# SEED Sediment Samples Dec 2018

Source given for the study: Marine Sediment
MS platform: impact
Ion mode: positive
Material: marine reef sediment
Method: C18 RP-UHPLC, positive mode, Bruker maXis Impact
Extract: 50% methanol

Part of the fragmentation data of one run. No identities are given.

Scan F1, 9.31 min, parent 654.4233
strong (>30%): 654.4240
weak (<5%): 90.9777 158.9645 190.9245 200.9528 216.9221 226.9555 227.2001 252.8761 312.8253 320.8674

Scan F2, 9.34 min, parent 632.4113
strong (>30%): 632.4109
weak (<5%): 90.9761 158.9642 216.9248 226.9511 227.2000 294.8680 362.8515 362.9248 430.8372 532.8341 612.3932

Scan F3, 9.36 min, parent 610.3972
strong (>30%): 610.3976
medium (5-30%): 200.9527
weak (<5%): 158.9643 227.2014 336.9275

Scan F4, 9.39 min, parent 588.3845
strong (>30%): 588.3843
weak (<5%): 227.2026 252.8771

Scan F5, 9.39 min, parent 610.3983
strong (>30%): 200.9525 610.3975
medium (5-30%): 64.9775 158.9651 226.9498 283.2629 336.9285
weak (<5%): 216.9235 568.3652

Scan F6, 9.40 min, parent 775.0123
strong (>30%): 200.9525 775.0125
medium (5-30%): 90.9768 158.9639 216.9220 226.9535 310.9247 368.8863 436.8739 625.3849 625.8857 773.5053
weak (<5%): 242.9409 336.9178 378.9174 772.0254

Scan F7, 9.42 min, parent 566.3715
strong (>30%): 566.3713
weak (<5%): 90.9768 158.9639 226.9525 227.2016

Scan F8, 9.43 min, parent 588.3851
strong (>30%): 588.3839
medium (5-30%): 200.9508 226.9522 227.1995 252.8764
weak (<5%): 128.9546 158.9658 184.8873 216.9345 320.8674

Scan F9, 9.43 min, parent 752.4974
strong (>30%): 226.9504 752.5007
medium (5-30%): 158.9636 200.9510 216.9237 218.9175 344.8699 352.8933 410.8547 422.8822 603.3763 603.8696
weak (<5%): 412.8553 711.3746

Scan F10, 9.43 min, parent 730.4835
strong (>30%): 730.4834
medium (5-30%): 200.9520 226.9497 252.8765 320.8627 388.8539 581.3572 581.8581 582.3597
weak (<5%): 90.9763 158.9645 216.9243 218.9198 321.8608 336.9240 566.3798 686.4240

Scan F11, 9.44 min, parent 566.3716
strong (>30%): 566.3703
medium (5-30%): 158.9632 226.9520
weak (<5%): 90.9778 200.9534 226.8735 227.2013 242.8445 346.7897 362.9249 563.3730

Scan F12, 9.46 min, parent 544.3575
strong (>30%): 544.3587
weak (<5%): 200.9503 216.9235 226.8777 227.2045

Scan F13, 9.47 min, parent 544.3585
strong (>30%): 544.3580
weak (<5%): 64.9767 158.9643 184.8908 185.8862 200.9525 216.9236 226.8758 252.8744 294.8648

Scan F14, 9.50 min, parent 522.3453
strong (>30%): 522.3441
medium (5-30%): 184.8896
weak (<5%): 90.9756 158.9656 182.8938 185.8916 190.9240 200.9549 216.9229 226.9517 227.2016 242.8465 252.8761 320.8652 519.2724

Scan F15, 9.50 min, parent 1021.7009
strong (>30%): 1021.6991
weak (<5%): 200.9528 226.9516 227.2008

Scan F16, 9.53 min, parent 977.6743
strong (>30%): 977.6743
weak (<5%): 226.9517

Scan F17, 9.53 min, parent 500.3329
strong (>30%): 158.9642 226.9506 500.3331
medium (5-30%): 90.9769 184.8880 252.8745
weak (<5%): 163.0000 242.8469 320.8643

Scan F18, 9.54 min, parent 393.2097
strong (>30%): 393.2086
medium (5-30%): 90.9772 391.1944
weak (<5%): 158.9645

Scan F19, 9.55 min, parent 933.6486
strong (>30%): 933.6488
weak (<5%): 227.1998

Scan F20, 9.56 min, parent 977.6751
strong (>30%): 977.6753
medium (5-30%): 226.9512
weak (<5%): 90.9790 140.0684 158.9645 200.9513 216.9218 232.9127 294.9377 310.9263 336.9240 362.9259 368.8945 404.9121 430.9103 436.8736 498.9013 504.8403 504.8731 566.8992 574.7616 702.8682 933.6565

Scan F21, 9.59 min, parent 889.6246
strong (>30%): 889.6220
weak (<5%): 226.9534

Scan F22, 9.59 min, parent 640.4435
strong (>30%): 640.4440
medium (5-30%): 158.9640 200.9521 226.9495 242.8481 252.8779 283.2624 300.8964 311.2923 638.6043
weak (<5%): 90.9765 184.8873 216.9250 228.9566 284.2635 310.9417 313.3004

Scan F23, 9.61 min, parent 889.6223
strong (>30%): 889.6226

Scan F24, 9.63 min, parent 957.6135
strong (>30%): 226.9524 889.6240 890.6304
medium (5-30%): 90.9755 158.9643 200.9539 216.9247 294.9392 310.9266 336.9232 352.9118 378.9120 420.8925 478.8624 891.6348 892.6287 953.7000 954.6927 955.6913 957.6185
weak (<5%): 218.9174 284.9118 410.8622 412.8753 446.9064 546.8337 556.8714 582.8756 614.8467 616.8303

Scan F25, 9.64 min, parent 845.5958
strong (>30%): 845.5963

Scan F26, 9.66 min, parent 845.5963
strong (>30%): 845.5961

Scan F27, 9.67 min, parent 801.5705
strong (>30%): 801.5696

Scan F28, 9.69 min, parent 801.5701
strong (>30%): 801.5704

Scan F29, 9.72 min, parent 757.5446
strong (>30%): 757.5443
weak (<5%): 226.9512

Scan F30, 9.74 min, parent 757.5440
strong (>30%): 757.5443
weak (<5%): 226.9520
